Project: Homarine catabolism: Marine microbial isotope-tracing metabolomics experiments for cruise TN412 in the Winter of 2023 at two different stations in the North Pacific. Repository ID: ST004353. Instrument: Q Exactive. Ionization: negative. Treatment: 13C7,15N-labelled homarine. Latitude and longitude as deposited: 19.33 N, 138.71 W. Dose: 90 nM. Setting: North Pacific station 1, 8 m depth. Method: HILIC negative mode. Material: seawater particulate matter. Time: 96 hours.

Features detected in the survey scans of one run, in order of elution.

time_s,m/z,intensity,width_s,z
1442,112.022,7.6e4,5,-
1444,180.958,2.5e5,15,-
1444,130.014,1.0e5,20,-
1444,125.071,9.3e4,19,-
1444,171.041,9.1e4,18,-
1445,246.930,2.2e5,16,-
1445,135.067,1.6e5,17,-
1445,185.046,1.4e5,16,-
1445,174.030,1.4e5,5,-
1445,145.040,1.0e5,17,-
1445,138.038,9.4e4,16,-
1446,116.034,2.1e5,22,-
1446,190.073,2.1e5,24,-
1446,92.032,1.8e5,23,-
1446,90.019,1.3e5,12,-
1446,266.930,1.2e5,5,-
1446,78.918,1.0e5,17,-
1446,88.039,8.8e4,17,-
1447,344.878,2.1e5,7,-
1447,144.029,1.5e5,7,-
1447,192.041,1.3e5,19,-
1447,107.037,1.3e5,12,-
1447,206.068,9.1e4,19,-
1448,123.030,1.9e5,15,-
1448,352.895,1.5e5,5,-
1448,102.055,1.2e5,17,-
1449,159.031,2.5e5,15,-
1449,101.023,2.1e5,11,-
1449,112.051,1.8e5,23,-
1449,177.947,1.7e5,8,-
1449,303.903,1.7e5,9,-
1449,389.874,1.7e5,8,-
1449,124.039,1.6e5,21,-
1449,172.062,1.5e5,22,-
1450,176.057,2.5e5,7,-
1450,126.019,2.5e5,25,-
1450,71.013,2.4e5,25,-
1450,96.056,2.3e5,29,-
1450,167.057,2.3e5,9,-
1450,170.057,2.2e5,21,-
